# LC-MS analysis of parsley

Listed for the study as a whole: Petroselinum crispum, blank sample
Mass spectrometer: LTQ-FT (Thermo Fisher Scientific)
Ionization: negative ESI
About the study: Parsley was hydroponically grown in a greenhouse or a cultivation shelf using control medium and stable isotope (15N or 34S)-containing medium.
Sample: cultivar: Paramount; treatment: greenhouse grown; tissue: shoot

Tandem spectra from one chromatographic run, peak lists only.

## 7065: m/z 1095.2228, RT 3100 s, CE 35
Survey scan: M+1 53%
M [10-30%] | 503.0898, 546.6763, 587.1710, 1033.4969, 1051.4216, 1052.2917, 1078.4109
S [30-70%] | 503.8917
Vs [above 70% of base peak] | 919.3136, 920.3574

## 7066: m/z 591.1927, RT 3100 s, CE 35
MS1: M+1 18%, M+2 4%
W [below 10%] | 255.0545, 295.1968, 427.1536, 547.1558, 549.3955
M [10-30%] | 453.0206, 529.3517, 573.3403
Vs [above 70% of base peak] | 415.2323, 445.2144

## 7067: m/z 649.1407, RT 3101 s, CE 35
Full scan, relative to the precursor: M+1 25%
M [10-30%] | 473.3344, 503.2516, 586.2762, 587.4155, 588.2465, 589.1639, 630.2338, 631.3759
S [30-70%] | 471.3989
Vs [above 70% of base peak] | 472.3150

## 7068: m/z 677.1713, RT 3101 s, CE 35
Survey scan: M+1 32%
W [below 10%] | 591.2312, 617.2263
Vs [above 70% of base peak] | 633.2149

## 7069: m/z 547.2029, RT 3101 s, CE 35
W [below 10%] | 199.0449, 241.1696, 295.1808, 325.0895, 385.1925
S [30-70%] | 253.0094, 299.0624
Vs [above 70% of base peak] | 502.9926

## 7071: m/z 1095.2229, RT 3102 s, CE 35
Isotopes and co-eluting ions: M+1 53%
W [below 10%] | 504.1814, 505.1393, 546.6388, 563.3094, 601.4695, 1065.8206
M [10-30%] | 1051.3220, 1078.4304
S [30-70%] | 920.4949
Vs [above 70% of base peak] | 919.4609

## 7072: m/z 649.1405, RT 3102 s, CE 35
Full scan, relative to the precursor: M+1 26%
M [10-30%] | 503.1912, 588.2245, 589.3137, 605.4445, 607.1923
S [30-70%] | 471.2308, 473.4273, 630.2399, 631.2751
Vs [above 70% of base peak] | 472.2777

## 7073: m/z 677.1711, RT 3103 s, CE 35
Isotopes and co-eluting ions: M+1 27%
W [below 10%] | 591.2272
Vs [above 70% of base peak] | 633.2351

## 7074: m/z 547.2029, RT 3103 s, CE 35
W [below 10%] | 295.1568, 325.1952, 385.1745
M [10-30%] | 199.0905, 241.2021
S [30-70%] | 253.1212
Vs [above 70% of base peak] | 299.1117, 503.0092

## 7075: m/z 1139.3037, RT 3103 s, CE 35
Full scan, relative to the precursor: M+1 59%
M [10-30%] | 943.0535, 975.2780, 1124.1570
S [30-70%] | 575.5323, 593.3893, 953.7059, 977.6415, 1079.1909
Vs [above 70% of base peak] | 963.4679, 1059.4624

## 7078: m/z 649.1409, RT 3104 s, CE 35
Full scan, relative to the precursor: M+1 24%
M [10-30%] | 503.1746, 588.3953, 607.3310
S [30-70%] | 471.2526, 473.3431, 589.3510, 605.2412, 630.2369, 631.2217
Vs [above 70% of base peak] | 472.2888

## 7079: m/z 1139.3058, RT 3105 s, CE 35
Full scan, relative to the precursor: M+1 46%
M [10-30%] | 599.2493
S [30-70%] | 339.2637, 457.5461, 485.3602, 623.4033, 717.4731, 976.9917, 1079.3739
Vs [above 70% of base peak] | 523.2373, 1121.0851

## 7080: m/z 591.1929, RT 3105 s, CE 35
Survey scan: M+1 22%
M [10-30%] | 387.3490, 530.1887, 550.3266, 561.4230, 573.3364, 574.2647
S [30-70%] | 445.3694
Vs [above 70% of base peak] | 415.4416, 416.3945, 446.2451

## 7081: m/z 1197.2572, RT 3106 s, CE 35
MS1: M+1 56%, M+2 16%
S [30-70%] | 475.5798, 563.3364, 577.1947, 1076.2048, 1109.3102, 1135.2682, 1166.3403
Vs [above 70% of base peak] | 927.0833, 1066.1042, 1179.3002

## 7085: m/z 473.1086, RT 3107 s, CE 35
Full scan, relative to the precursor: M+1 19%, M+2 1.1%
M [10-30%] | 268.0596, 413.2200
Vs [above 70% of base peak] | 269.0851

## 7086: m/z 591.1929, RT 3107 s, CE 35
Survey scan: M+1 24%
W [below 10%] | 573.2460
M [10-30%] | 428.2017, 529.5544, 530.2813, 548.2283
S [30-70%] | 445.1481, 574.3934
Vs [above 70% of base peak] | 415.3505, 416.3783, 446.1939

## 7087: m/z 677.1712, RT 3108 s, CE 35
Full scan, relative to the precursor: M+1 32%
W [below 10%] | 592.2269
S [30-70%] | 633.1631
Vs [above 70% of base peak] | 634.2158

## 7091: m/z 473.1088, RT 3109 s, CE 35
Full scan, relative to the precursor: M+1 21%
M [10-30%] | 268.0544, 413.1800
Vs [above 70% of base peak] | 269.0874

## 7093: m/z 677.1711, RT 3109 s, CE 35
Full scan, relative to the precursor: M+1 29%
W [below 10%] | 591.2423
Vs [above 70% of base peak] | 633.2354, 634.2116

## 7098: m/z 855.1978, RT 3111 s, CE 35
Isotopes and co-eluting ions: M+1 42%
M [10-30%] | 587.2728, 623.1066, 681.2568, 699.2078, 792.1203, 824.1759, 837.6732
S [30-70%] | 591.1745, 837.0308
Vs [above 70% of base peak] | 811.0114

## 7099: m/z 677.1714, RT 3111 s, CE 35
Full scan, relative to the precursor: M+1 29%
M [10-30%] | 633.1347
Vs [above 70% of base peak] | 634.1984

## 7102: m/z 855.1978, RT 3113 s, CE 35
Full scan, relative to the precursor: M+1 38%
S [30-70%] | 623.1515, 651.2113, 732.9751, 765.2266, 811.2128, 836.0621
Vs [above 70% of base peak] | 591.2584, 681.2750, 810.5515, 837.2510

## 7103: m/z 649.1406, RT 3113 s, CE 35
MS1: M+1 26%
M [10-30%] | 474.3524, 504.2855, 570.2634, 588.2798, 590.1520, 606.3714, 608.3685, 631.2066
S [30-70%] | 473.3694
Vs [above 70% of base peak] | 632.2772

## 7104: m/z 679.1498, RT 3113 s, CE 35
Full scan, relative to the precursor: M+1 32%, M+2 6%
W [below 10%] | 503.4714, 619.2657, 633.1448, 660.3368, 661.4269
S [30-70%] | 634.2001
Vs [above 70% of base peak] | 635.2600

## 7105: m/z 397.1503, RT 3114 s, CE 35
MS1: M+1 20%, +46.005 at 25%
W [below 10%] | 192.0984, 269.2033, 309.2704, 323.2915, 379.2091
M [10-30%] | 193.0917, 335.4071, 353.4120, 382.1688
Vs [above 70% of base peak] | 235.1861

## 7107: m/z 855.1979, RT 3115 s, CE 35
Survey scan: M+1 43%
M [10-30%] | 623.0421, 681.2359, 692.6170, 757.3420, 837.2704
S [30-70%] | 591.1686, 679.4199, 699.2596, 836.5793
Vs [above 70% of base peak] | 810.9398

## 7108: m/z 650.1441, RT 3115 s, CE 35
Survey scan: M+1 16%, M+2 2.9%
M [10-30%] | 504.1517, 605.5018, 607.3139, 608.2800
S [30-70%] | 473.3212, 588.2327, 590.2891, 606.3914, 631.4776
Vs [above 70% of base peak] | 632.4252

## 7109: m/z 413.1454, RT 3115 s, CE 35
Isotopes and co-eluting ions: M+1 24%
W [below 10%] | 178.9909
M [10-30%] | 194.0626
Vs [above 70% of base peak] | 209.0565

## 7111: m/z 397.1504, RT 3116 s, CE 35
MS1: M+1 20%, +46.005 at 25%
W [below 10%] | 317.3360, 369.2509
M [10-30%] | 251.2908, 276.9925, 297.0371, 333.2373, 381.9949
S [30-70%] | 193.1197, 379.2479
Vs [above 70% of base peak] | 235.1359

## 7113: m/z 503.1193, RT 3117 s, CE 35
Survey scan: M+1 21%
W [below 10%] | 283.1675, 284.1395, 489.1346
M [10-30%] | 298.1043, 443.1525
S [30-70%] | 299.1158
Vs [above 70% of base peak] | 488.1225

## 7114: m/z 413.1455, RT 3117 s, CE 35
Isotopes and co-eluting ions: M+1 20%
W [below 10%] | 179.1104
M [10-30%] | 194.1445
Vs [above 70% of base peak] | 209.0667

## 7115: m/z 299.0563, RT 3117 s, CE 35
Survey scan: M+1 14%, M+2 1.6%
Vs [above 70% of base peak] | 284.0881

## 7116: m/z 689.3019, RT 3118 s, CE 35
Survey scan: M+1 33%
W [below 10%] | 337.1866, 526.5074
Vs [above 70% of base peak] | 589.2753

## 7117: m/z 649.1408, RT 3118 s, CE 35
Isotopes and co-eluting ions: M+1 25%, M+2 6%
M [10-30%] | 472.1999, 587.2787, 590.3048, 617.4444
S [30-70%] | 503.7922, 605.2256, 606.4183
Vs [above 70% of base peak] | 473.3815, 631.3276, 632.3824

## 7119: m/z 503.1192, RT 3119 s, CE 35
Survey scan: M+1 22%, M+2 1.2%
W [below 10%] | 284.0918, 489.1045
M [10-30%] | 298.1188, 443.2453
S [30-70%] | 299.1278
Vs [above 70% of base peak] | 488.1222

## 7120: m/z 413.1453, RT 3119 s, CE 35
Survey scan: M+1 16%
W [below 10%] | 179.0052
M [10-30%] | 194.1125
Vs [above 70% of base peak] | 209.1314

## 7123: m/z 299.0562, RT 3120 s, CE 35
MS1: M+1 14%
Vs [above 70% of base peak] | 284.0447

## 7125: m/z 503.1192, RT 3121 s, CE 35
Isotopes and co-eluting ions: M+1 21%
W [below 10%] | 283.1225, 284.1372
M [10-30%] | 298.1805, 443.1537
S [30-70%] | 299.1696
Vs [above 70% of base peak] | 488.1022

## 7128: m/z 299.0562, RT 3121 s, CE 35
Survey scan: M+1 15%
Vs [above 70% of base peak] | 284.0248

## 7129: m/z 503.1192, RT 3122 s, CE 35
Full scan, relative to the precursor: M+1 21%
W [below 10%] | 284.1121, 285.1429, 443.2870
M [10-30%] | 298.1926, 300.1522, 444.2774
S [30-70%] | 299.1828, 488.1211
Vs [above 70% of base peak] | 489.1232

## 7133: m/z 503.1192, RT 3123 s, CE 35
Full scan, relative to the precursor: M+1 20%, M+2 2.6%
W [below 10%] | 283.0507, 285.1013
M [10-30%] | 284.1335, 298.2055, 300.1214, 443.1465, 444.2307
S [30-70%] | 299.1496
Vs [above 70% of base peak] | 488.1244, 489.1574

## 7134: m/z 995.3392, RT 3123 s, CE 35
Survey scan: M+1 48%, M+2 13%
M [10-30%] | 430.9385, 485.1874, 950.3641, 976.4543
S [30-70%] | 545.0336, 815.3170, 890.2816, 975.4741
Vs [above 70% of base peak] | 977.3468, 985.4839

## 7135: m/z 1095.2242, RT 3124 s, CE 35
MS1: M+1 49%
W [below 10%] | 781.4525
M [10-30%] | 503.3647, 629.2909, 695.7985, 736.6008, 1035.5604, 1050.4590, 1077.2257
S [30-70%] | 918.4370
Vs [above 70% of base peak] | 919.4235

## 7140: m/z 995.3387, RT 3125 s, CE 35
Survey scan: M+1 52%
W [below 10%] | 404.2964, 417.3070, 508.1184, 563.1439, 815.8657, 819.5314, 951.4980
M [10-30%] | 725.0267, 935.8292
Vs [above 70% of base peak] | 977.3972

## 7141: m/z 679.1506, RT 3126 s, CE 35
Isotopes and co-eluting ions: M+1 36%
W [below 10%] | 589.3262, 618.2012, 619.3846, 636.3615, 646.3349, 660.2526
M [10-30%] | 588.2128, 661.3759
S [30-70%] | 634.3371
Vs [above 70% of base peak] | 635.1989

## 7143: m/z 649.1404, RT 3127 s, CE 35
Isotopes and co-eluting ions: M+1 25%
M [10-30%] | 472.4124
S [30-70%] | 473.3641, 587.2891, 606.2346, 607.1717, 630.2510, 631.3564
Vs [above 70% of base peak] | 588.1615, 589.2531, 605.2255

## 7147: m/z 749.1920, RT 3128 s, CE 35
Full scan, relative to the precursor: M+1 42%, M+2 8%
W [below 10%] | 300.1437, 573.4476, 731.5918
M [10-30%] | 647.1611, 661.1766, 687.0139, 701.3168, 702.9610, 704.3608
Vs [above 70% of base peak] | 705.1589

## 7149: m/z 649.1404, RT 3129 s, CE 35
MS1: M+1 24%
W [below 10%] | 472.2957
M [10-30%] | 473.4169, 587.1669, 605.1536, 606.2026, 630.1904
S [30-70%] | 588.1970, 607.2159, 631.3218
Vs [above 70% of base peak] | 589.2787

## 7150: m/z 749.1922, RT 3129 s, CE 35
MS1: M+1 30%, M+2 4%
W [below 10%] | 300.0803, 687.1003, 701.2437, 703.0433, 731.1346
M [10-30%] | 647.1862, 661.1262
Vs [above 70% of base peak] | 705.0131

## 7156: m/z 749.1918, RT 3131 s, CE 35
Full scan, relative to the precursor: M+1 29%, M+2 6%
W [below 10%] | 300.2156, 587.2576, 647.1922, 701.2618, 703.0380, 731.3063
M [10-30%] | 687.1759
S [30-70%] | 661.1258
Vs [above 70% of base peak] | 705.1437

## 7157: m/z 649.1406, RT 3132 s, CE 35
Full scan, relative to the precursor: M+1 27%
W [below 10%] | 472.4707, 503.1480, 605.4703
M [10-30%] | 473.3588, 587.2474, 588.3827, 606.3571, 631.2575
S [30-70%] | 607.1645
Vs [above 70% of base peak] | 589.1814

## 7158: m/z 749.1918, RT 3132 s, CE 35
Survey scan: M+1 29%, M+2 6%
M [10-30%] | 687.4474, 704.0600
S [30-70%] | 572.4664, 574.3730, 702.2717, 705.3265, 718.7806
Vs [above 70% of base peak] | 573.2427, 706.3865, 732.3407

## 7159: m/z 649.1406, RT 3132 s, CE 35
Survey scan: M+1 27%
M [10-30%] | 487.2855, 504.7598, 590.3149, 591.2689, 607.2319, 632.2651, 633.4197
S [30-70%] | 474.2547
Vs [above 70% of base peak] | 475.3242, 505.3716

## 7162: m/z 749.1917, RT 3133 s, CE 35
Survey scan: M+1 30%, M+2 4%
M [10-30%] | 574.4720, 606.4761, 648.3509, 701.5201
S [30-70%] | 573.3154, 702.3026, 704.0683, 706.4285, 732.1368
Vs [above 70% of base peak] | 705.4943

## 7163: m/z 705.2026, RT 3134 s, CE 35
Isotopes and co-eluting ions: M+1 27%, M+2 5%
W [below 10%] | 605.2624
M [10-30%] | 587.2552, 647.1978
S [30-70%] | 687.1286
Vs [above 70% of base peak] | 661.1877

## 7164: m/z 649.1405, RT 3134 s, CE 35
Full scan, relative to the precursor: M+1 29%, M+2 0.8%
W [below 10%] | 315.0779, 608.2707
M [10-30%] | 474.3358, 590.6076, 591.4177, 609.3364, 632.3497
S [30-70%] | 475.4044, 633.3613
Vs [above 70% of base peak] | 505.2049

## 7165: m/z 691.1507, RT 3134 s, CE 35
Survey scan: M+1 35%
W [below 10%] | 259.2449, 515.4180, 532.3318, 631.0232, 658.2484, 659.2594, 673.3813
M [10-30%] | 589.2690, 591.3084
Vs [above 70% of base peak] | 590.3139

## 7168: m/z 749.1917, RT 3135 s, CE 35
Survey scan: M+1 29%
M [10-30%] | 714.0731, 728.1177
S [30-70%] | 573.5435, 662.3182, 702.2640, 704.1562, 720.3612, 730.6481
Vs [above 70% of base peak] | 706.3162, 732.3126

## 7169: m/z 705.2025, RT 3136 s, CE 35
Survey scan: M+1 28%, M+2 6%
W [below 10%] | 605.2272, 647.1486
M [10-30%] | 587.2183
S [30-70%] | 687.1525
Vs [above 70% of base peak] | 661.1424

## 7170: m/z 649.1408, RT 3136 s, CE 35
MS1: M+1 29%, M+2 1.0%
M [10-30%] | 315.2811, 489.3986, 519.2842, 609.3928
S [30-70%] | 474.3786, 505.2007, 591.2845, 632.2892, 633.3986
Vs [above 70% of base peak] | 475.3776

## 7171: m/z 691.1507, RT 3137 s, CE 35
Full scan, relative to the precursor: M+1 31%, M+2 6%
W [below 10%] | 515.3347, 532.4071, 591.4666, 647.6497, 658.2901, 659.3224, 673.2051
Vs [above 70% of base peak] | 590.1534

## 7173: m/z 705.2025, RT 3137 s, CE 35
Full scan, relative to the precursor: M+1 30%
W [below 10%] | 605.1946, 647.1457
M [10-30%] | 587.2579
S [30-70%] | 687.2167
Vs [above 70% of base peak] | 661.1446

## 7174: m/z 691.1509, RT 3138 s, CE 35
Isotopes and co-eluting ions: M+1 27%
W [below 10%] | 515.3264, 532.3623, 658.3203, 672.5003
M [10-30%] | 589.4578, 591.1966
Vs [above 70% of base peak] | 590.3321

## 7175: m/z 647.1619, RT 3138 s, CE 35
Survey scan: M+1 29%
S [30-70%] | 605.1962
Vs [above 70% of base peak] | 587.2125

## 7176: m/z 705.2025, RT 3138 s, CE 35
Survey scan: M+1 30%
W [below 10%] | 545.1724, 561.3533, 587.1544, 648.1500, 687.2696
M [10-30%] | 588.2076, 660.1193, 661.1755
S [30-70%] | 688.1415
Vs [above 70% of base peak] | 662.1879

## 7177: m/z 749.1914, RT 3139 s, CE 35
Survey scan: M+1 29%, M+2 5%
M [10-30%] | 587.1876, 708.1441, 732.3948, 733.5169
S [30-70%] | 371.1801, 415.1395, 574.4173, 665.3739, 709.2767
Vs [above 70% of base peak] | 707.1571

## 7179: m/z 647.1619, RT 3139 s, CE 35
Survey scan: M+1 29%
M [10-30%] | 605.1918
Vs [above 70% of base peak] | 587.2006

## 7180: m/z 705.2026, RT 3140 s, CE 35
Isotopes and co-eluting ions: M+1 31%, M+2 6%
W [below 10%] | 564.2581, 587.5088, 604.7349, 605.7294, 686.9835
M [10-30%] | 588.2578, 660.1360, 661.2265
S [30-70%] | 688.2182
Vs [above 70% of base peak] | 662.1764

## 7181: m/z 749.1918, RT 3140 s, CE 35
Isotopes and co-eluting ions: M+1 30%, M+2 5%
M [10-30%] | 529.1772, 575.5567, 589.1550, 627.3869, 691.3275, 714.2960, 732.3809
S [30-70%] | 371.2397, 415.0329
Vs [above 70% of base peak] | 707.2141

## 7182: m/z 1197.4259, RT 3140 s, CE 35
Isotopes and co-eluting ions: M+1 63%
M [10-30%] | 475.3865, 563.1540, 570.6968, 765.6549, 843.5916, 1077.3196
S [30-70%] | 927.3384, 1021.2667, 1179.0410
Vs [above 70% of base peak] | 545.2462

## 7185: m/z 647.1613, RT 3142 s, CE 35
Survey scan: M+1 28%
S [30-70%] | 605.1807
Vs [above 70% of base peak] | 587.2111

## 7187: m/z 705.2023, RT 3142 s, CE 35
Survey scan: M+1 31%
W [below 10%] | 564.1651, 587.2378, 675.4264
M [10-30%] | 588.2449, 605.9791, 659.9833, 661.5275, 687.5992
S [30-70%] | 688.2375
Vs [above 70% of base peak] | 662.2384

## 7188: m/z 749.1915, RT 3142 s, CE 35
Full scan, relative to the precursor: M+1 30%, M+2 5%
M [10-30%] | 371.2188, 568.9850, 663.2413, 689.3984, 691.2784
S [30-70%] | 415.1892, 665.2386, 709.0412, 733.0087
Vs [above 70% of base peak] | 707.1741

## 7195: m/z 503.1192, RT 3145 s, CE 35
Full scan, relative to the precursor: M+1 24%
W [below 10%] | 283.0768, 284.1092, 404.3225
M [10-30%] | 298.0760, 443.1227
S [30-70%] | 299.0995
Vs [above 70% of base peak] | 488.1690

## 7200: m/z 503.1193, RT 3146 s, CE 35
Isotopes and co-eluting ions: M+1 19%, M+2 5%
W [below 10%] | 489.1868
M [10-30%] | 284.0632, 298.0817, 443.1886
Vs [above 70% of base peak] | 299.1303, 488.1574

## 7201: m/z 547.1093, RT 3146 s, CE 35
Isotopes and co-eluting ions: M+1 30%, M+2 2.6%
M [10-30%] | 253.0320, 271.1136, 500.1780, 503.1590, 518.7285
S [30-70%] | 471.1373, 502.1993
Vs [above 70% of base peak] | 269.0344, 270.0970, 501.1195

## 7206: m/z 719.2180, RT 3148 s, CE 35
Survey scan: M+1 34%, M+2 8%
W [below 10%] | 449.2548
S [30-70%] | 269.0927, 563.1939
Vs [above 70% of base peak] | 545.1699

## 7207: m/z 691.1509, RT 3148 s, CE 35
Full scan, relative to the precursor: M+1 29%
M [10-30%] | 475.3130, 516.6840, 633.4062, 649.4229, 657.3569, 660.2066, 661.4081, 674.7971
S [30-70%] | 675.4520
Vs [above 70% of base peak] | 517.4647

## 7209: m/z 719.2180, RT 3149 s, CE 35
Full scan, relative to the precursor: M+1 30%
W [below 10%] | 449.3007
S [30-70%] | 269.0582, 563.1295
Vs [above 70% of base peak] | 545.1693

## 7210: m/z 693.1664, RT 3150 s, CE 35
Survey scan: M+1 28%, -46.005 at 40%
W [below 10%] | 475.4711, 617.2289, 631.5075, 657.3482
M [10-30%] | 633.3809, 649.4018, 661.2800, 674.5006
S [30-70%] | 675.3515
Vs [above 70% of base peak] | 517.2760

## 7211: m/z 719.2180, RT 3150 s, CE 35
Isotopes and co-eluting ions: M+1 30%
W [below 10%] | 270.1792, 449.2761, 564.1955
M [10-30%] | 546.2195
S [30-70%] | 269.1344, 563.2022
Vs [above 70% of base peak] | 545.2062

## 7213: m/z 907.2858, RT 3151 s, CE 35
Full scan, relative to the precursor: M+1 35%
W [below 10%] | 595.2771, 683.1819, 863.2091, 889.3675
M [10-30%] | 399.2187, 555.2502, 581.2204, 641.2177, 743.3112
Vs [above 70% of base peak] | 599.1924

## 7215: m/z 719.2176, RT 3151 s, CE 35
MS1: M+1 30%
W [below 10%] | 449.2237
M [10-30%] | 269.0448
S [30-70%] | 563.1208
Vs [above 70% of base peak] | 545.1616

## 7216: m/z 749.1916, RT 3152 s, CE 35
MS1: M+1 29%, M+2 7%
W [below 10%] | 545.2071, 663.1444, 719.3435
M [10-30%] | 525.2792, 537.2925, 661.2678, 687.2151, 703.0099, 731.2536
Vs [above 70% of base peak] | 705.1926

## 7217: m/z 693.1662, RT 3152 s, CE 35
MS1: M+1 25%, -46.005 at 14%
W [below 10%] | 631.3237, 639.1918, 648.3105, 657.1253, 661.2809, 674.4533
M [10-30%] | 633.2980, 649.3015
S [30-70%] | 675.3183
Vs [above 70% of base peak] | 517.3778

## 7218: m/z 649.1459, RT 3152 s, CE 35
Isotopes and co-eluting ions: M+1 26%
W [below 10%] | 297.0724, 298.0992, 517.1352, 588.1806, 605.1362, 606.4285
M [10-30%] | 355.1595, 589.2792, 607.2702
Vs [above 70% of base peak] | 313.1515

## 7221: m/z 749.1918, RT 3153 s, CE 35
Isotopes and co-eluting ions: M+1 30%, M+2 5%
M [10-30%] | 525.2737, 572.3351, 661.2545, 687.0216, 703.0701, 704.4722, 731.2279, 733.7133
S [30-70%] | 537.3279
Vs [above 70% of base peak] | 705.1232

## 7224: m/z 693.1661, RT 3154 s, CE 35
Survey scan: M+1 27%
W [below 10%] | 631.2999, 634.2375, 639.2414
M [10-30%] | 518.4020, 633.3510, 649.5050, 661.2224, 676.3132
S [30-70%] | 675.3869
Vs [above 70% of base peak] | 517.3735

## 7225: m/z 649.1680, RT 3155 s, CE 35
W [below 10%] | 298.0756, 473.2783
M [10-30%] | 299.1281, 355.0634, 356.1531, 590.2073, 607.1473
S [30-70%] | 608.1804
Vs [above 70% of base peak] | 313.0951, 314.0990

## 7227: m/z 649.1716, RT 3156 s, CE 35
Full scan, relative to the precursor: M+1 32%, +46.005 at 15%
W [below 10%] | 297.0941, 298.0707, 517.1398, 588.2651, 589.2364, 605.1484, 606.7164
M [10-30%] | 355.1087, 607.3239
Vs [above 70% of base peak] | 313.1102

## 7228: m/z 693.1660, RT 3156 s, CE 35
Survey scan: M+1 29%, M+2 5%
W [below 10%] | 631.3776, 639.3022, 643.2852, 649.3812, 661.2828
M [10-30%] | 518.3134, 633.0909, 676.3502
S [30-70%] | 675.3497
Vs [above 70% of base peak] | 517.3091

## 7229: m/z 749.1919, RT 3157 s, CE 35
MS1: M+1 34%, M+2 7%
M [10-30%] | 555.1508, 659.0670, 663.0750, 686.9162, 730.5665
S [30-70%] | 703.0556, 731.3246
Vs [above 70% of base peak] | 525.2756, 537.2118, 705.1803

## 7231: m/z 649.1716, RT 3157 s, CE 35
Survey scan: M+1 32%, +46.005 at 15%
W [below 10%] | 518.0980
M [10-30%] | 298.1524, 299.1418, 355.0499, 356.1878, 590.1992, 607.2635, 608.1678
Vs [above 70% of base peak] | 313.1558, 314.1325

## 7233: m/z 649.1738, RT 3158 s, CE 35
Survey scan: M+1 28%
W [below 10%] | 297.1161, 298.0637, 516.9670, 588.3357, 589.1916, 605.1871, 606.3262
M [10-30%] | 355.1459, 607.1468
Vs [above 70% of base peak] | 313.0919

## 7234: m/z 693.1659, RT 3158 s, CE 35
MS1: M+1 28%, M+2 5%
W [below 10%] | 399.2594, 631.3003, 643.4121, 676.2393
M [10-30%] | 518.4703, 633.2286, 649.2761, 661.2415
S [30-70%] | 675.2589
Vs [above 70% of base peak] | 517.3257

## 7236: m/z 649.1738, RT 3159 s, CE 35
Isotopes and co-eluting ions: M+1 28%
W [below 10%] | 299.1740, 356.1938, 589.1580, 590.2147
M [10-30%] | 298.1682, 355.1183, 607.1370, 608.1005
S [30-70%] | 314.1562
Vs [above 70% of base peak] | 313.1365

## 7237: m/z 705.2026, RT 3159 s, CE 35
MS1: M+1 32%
W [below 10%] | 605.1938, 619.1979, 645.2069, 647.3066, 663.1855
M [10-30%] | 587.1429
S [30-70%] | 687.2642
Vs [above 70% of base peak] | 661.1302

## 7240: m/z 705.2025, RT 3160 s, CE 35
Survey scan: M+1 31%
W [below 10%] | 605.1856, 619.1904, 645.2517, 647.2207, 663.1160
M [10-30%] | 587.1797
S [30-70%] | 687.1011
Vs [above 70% of base peak] | 661.1963

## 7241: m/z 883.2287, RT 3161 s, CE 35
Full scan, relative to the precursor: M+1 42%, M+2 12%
W [below 10%] | 291.0941
M [10-30%] | 367.1521
Vs [above 70% of base peak] | 839.1137

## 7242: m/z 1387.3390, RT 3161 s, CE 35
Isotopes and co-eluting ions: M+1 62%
M [10-30%] | 563.3345, 692.3031, 1026.3600, 1327.3943
S [30-70%] | 822.4536, 851.1898, 1225.0936, 1298.2598, 1336.6691
Vs [above 70% of base peak] | 1368.5573

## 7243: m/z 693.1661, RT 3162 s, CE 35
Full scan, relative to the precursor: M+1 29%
W [below 10%] | 633.3763, 634.4725, 635.5358, 658.3809, 662.3129
M [10-30%] | 518.2994, 676.4005, 677.1926
S [30-70%] | 549.2805
Vs [above 70% of base peak] | 519.3429

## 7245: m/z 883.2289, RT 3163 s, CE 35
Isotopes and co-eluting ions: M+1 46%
W [below 10%] | 291.1278
M [10-30%] | 367.1623
Vs [above 70% of base peak] | 839.0718

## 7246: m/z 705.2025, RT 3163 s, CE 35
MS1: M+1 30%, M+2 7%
W [below 10%] | 605.1653, 619.2073, 645.0244, 663.0337, 686.6345
M [10-30%] | 587.1583
S [30-70%] | 687.2747
Vs [above 70% of base peak] | 661.2383

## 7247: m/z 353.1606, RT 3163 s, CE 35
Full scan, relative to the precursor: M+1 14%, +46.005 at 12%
M [10-30%] | 140.8557, 272.9574, 291.2721, 294.2079, 307.2059, 309.2874
S [30-70%] | 311.3473, 335.1315
Vs [above 70% of base peak] | 269.1391, 338.4022

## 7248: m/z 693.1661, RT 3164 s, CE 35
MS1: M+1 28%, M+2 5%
W [below 10%] | 517.3458, 634.3036, 644.4491, 650.6588, 651.5679
M [10-30%] | 549.2053, 676.3242, 677.3723
S [30-70%] | 518.3314
Vs [above 70% of base peak] | 519.3161

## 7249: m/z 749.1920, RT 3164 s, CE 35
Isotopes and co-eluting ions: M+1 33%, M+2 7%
S [30-70%] | 537.3640, 538.4565, 600.4448, 659.2391, 687.6026, 689.1913, 706.4537
Vs [above 70% of base peak] | 705.7536, 731.3406, 732.2054

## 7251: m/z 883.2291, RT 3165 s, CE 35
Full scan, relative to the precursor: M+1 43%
W [below 10%] | 291.1670
M [10-30%] | 367.1429
Vs [above 70% of base peak] | 839.1104

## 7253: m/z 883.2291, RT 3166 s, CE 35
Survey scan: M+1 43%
W [below 10%] | 367.1559, 368.2289
M [10-30%] | 839.4931
Vs [above 70% of base peak] | 840.1530

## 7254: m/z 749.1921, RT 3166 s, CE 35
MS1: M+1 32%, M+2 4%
M [10-30%] | 720.1508
S [30-70%] | 537.3939, 538.4465, 608.2506, 609.4086, 688.1868, 732.4744
Vs [above 70% of base peak] | 524.2230, 706.1253, 731.3756

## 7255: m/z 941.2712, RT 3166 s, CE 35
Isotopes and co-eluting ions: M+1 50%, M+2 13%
W [below 10%] | 574.9759, 592.9973, 625.4946, 633.2037, 702.5898, 797.0433, 823.5536, 897.6577, 923.3732
Vs [above 70% of base peak] | 469.2235

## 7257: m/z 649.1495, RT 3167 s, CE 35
W [below 10%] | 297.1620, 298.1315, 517.0934, 588.1468, 589.1317
M [10-30%] | 355.1018, 605.1696, 606.3454, 607.1773
Vs [above 70% of base peak] | 313.0714

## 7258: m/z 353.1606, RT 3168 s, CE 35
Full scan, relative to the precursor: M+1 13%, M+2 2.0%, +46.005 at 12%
M [10-30%] | 181.0478, 221.0436, 293.2607, 305.7325, 309.2246, 311.0142, 318.1942, 336.9528
S [30-70%] | 338.1695
Vs [above 70% of base peak] | 335.4115

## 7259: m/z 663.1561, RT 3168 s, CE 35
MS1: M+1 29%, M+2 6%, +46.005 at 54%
S [30-70%] | 587.1498, 631.0871
Vs [above 70% of base peak] | 563.2136

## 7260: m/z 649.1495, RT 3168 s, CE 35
W [below 10%] | 298.1812, 299.1552
M [10-30%] | 355.1297, 356.2315, 473.2714, 590.2213, 607.1207
S [30-70%] | 608.1895
Vs [above 70% of base peak] | 313.1240, 314.1189

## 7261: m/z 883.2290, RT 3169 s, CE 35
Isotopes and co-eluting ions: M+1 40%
W [below 10%] | 291.0220, 368.1601
M [10-30%] | 367.1171, 839.5187
Vs [above 70% of base peak] | 840.1522

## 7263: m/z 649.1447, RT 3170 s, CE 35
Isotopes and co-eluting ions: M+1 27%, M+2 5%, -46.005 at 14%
W [below 10%] | 297.1843, 298.1339, 473.3317, 588.2504
M [10-30%] | 355.0782, 589.1505, 606.0342, 607.1343
Vs [above 70% of base peak] | 313.1313

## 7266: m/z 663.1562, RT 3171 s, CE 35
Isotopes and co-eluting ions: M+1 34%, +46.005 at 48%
S [30-70%] | 587.1675, 631.0681
Vs [above 70% of base peak] | 563.1828

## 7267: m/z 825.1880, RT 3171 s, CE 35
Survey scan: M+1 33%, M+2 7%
W [below 10%] | 349.1019, 649.5245, 663.3331, 765.3213, 777.1572, 806.2296
M [10-30%] | 807.3221
Vs [above 70% of base peak] | 781.0839
